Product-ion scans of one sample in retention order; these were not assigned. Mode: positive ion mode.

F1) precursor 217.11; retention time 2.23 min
[101.060, 39],[111.044, 498],[127.076, 42],[129.070, 202],[130.032, 66],[144.978, 38],[155.070, 833],[173.081, 827],[175.936, 74],[180.896, 42],[193.947, 999],[199.097, 59],[206.936, 42],[209.103, 44],[211.958, 67]

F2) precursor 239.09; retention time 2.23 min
[105.034, 150],[163.074, 56],[192.948, 307],[200.918, 245],[204.916, 46],[215.964, 270],[218.929, 181],[228.914, 47],[229.849, 46],[239.089, 999]

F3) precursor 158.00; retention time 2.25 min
[102.092, 56],[106.992, 773],[111.968, 41],[125.003, 999],[158.003, 54]

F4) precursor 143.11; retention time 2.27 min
[102.013, 153],[107.086, 74],[113.964, 31],[114.966, 84],[116.966, 52],[117.966, 52],[118.963, 66],[120.024, 999],[125.060, 57],[125.096, 160],[143.107, 90]

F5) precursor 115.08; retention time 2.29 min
[114.971, 226],[115.054, 35],[115.076, 466],[115.095, 999],[115.123, 45]

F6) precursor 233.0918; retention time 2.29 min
[102.055, 54],[116.049, 33],[118.065, 357],[130.065, 97],[132.044, 135],[145.076, 396],[146.060, 50],[166.981, 32],[173.071, 999],[174.054, 32],[174.079, 222],[176.072, 104],[188.070, 50],[201.065, 171],[205.097, 941],[216.065, 190],[219.076, 480],[222.903, 42],[233.094, 550]

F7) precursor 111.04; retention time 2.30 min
[111.044, 539],[111.081, 999]

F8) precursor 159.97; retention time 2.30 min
[113.964, 365],[114.037, 999],[131.974, 82],[141.959, 57],[142.032, 40]

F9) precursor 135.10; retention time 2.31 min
[107.049, 694],[107.086, 999],[116.967, 95]

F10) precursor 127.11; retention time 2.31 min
[102.970, 38],[109.028, 36],[109.065, 229],[109.101, 999],[116.966, 284],[127.112, 224]

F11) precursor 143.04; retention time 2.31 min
[102.013, 180],[114.965, 79],[116.966, 51],[117.966, 48],[118.963, 43],[120.024, 999],[125.060, 30],[125.096, 118]

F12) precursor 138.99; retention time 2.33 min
[115.970, 999],[121.029, 155],[121.101, 36]

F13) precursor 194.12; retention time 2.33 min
[107.049, 22],[108.081, 59],[116.966, 26],[118.955, 22],[135.044, 384],[135.104, 55],[136.112, 458],[141.970, 234],[142.979, 121],[147.957, 14],[152.963, 21],[156.958, 42],[170.973, 385],[194.117, 999]

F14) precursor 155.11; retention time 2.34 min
[109.101, 128],[113.964, 999],[131.952, 36],[131.974, 257],[137.096, 36],[155.106, 72]

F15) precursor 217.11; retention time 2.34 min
[101.060, 36],[111.044, 508],[129.054, 132],[129.070, 160],[130.032, 48],[155.070, 741],[173.081, 896],[173.131, 46],[175.936, 48],[179.054, 31],[193.947, 999],[199.096, 50],[206.935, 79],[211.958, 117]

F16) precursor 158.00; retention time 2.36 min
[102.092, 63],[106.992, 834],[111.969, 30],[125.003, 999],[158.003, 44]

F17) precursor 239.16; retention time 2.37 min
[105.034, 247],[163.074, 190],[192.948, 999],[200.918, 346],[215.964, 861],[239.161, 610]

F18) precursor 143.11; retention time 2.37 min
[101.951, 61],[102.013, 184],[107.086, 69],[113.964, 32],[114.966, 84],[116.966, 72],[117.966, 69],[118.963, 31],[120.024, 999],[125.060, 32],[125.096, 137],[143.107, 116]

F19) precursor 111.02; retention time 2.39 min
[107.713, 999]

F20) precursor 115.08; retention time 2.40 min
[114.971, 111],[115.076, 241],[115.095, 999],[115.123, 25]

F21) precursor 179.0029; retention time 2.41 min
[105.034, 396],[119.086, 168],[123.080, 99],[137.986, 406],[155.976, 999],[161.096, 175],[164.040, 114]

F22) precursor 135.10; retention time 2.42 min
[104.977, 78],[105.070, 71],[107.049, 581],[107.086, 999]

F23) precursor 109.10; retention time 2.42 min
[107.085, 41],[109.101, 999]

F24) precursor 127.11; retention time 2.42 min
[109.029, 36],[109.065, 220],[109.101, 999],[116.966, 140],[127.112, 250]

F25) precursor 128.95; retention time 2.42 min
[101.060, 218],[105.955, 54],[111.044, 54],[111.081, 684],[111.117, 57],[111.969, 72],[114.853, 38],[128.951, 999]

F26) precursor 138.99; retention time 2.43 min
[113.964, 30],[115.970, 999],[121.028, 192],[121.101, 51]

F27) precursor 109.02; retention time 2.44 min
[107.086, 999]

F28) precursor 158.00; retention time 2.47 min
[102.092, 36],[106.992, 807],[111.968, 32],[125.003, 999],[158.003, 40]

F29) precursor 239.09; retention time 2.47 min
[105.034, 35],[107.085, 35],[163.075, 77],[192.948, 219],[200.919, 130],[208.945, 38],[215.964, 181],[218.928, 71],[239.089, 999]

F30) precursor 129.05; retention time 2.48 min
[101.060, 264],[111.044, 140],[111.081, 999],[111.117, 264],[114.971, 102],[129.052, 319]

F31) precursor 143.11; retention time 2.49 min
[102.013, 126],[107.086, 73],[114.966, 68],[116.966, 37],[117.966, 57],[120.024, 999],[125.096, 105],[143.106, 119]

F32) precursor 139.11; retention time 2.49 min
[114.971, 31],[115.970, 999],[116.965, 46],[121.028, 174],[121.102, 46],[139.112, 96]

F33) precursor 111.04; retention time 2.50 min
[111.044, 492],[111.081, 999]

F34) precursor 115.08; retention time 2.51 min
[114.971, 109],[115.039, 23],[115.076, 236],[115.095, 999]

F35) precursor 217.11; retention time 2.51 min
[101.060, 64],[111.044, 362],[129.055, 47],[129.070, 275],[155.070, 909],[161.809, 38],[173.081, 801],[175.936, 62],[193.947, 999],[199.096, 49],[202.068, 42],[206.936, 60]

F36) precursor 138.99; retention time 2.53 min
[114.971, 30],[115.970, 999],[121.029, 198],[121.101, 44]

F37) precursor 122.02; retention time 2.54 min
[116.966, 999],[122.019, 374]

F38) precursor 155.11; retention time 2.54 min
[109.065, 33],[109.101, 131],[113.964, 999],[131.974, 277],[137.096, 57],[155.106, 53]

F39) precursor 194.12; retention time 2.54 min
[107.049, 25],[108.081, 13],[116.966, 50],[118.955, 19],[135.044, 375],[136.112, 137],[141.970, 198],[142.979, 98],[147.957, 14],[156.956, 19],[170.973, 407],[194.117, 999]

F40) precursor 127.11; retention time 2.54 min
[109.065, 244],[109.101, 999],[116.966, 194],[127.112, 235]

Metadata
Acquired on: qExactive
This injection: method: C18 reversed phase, positive mode, QExactive, data-dependent MS/MS; run type: blank
Data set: Fermentation Festival Samples GNPS
Tags: Fermentation
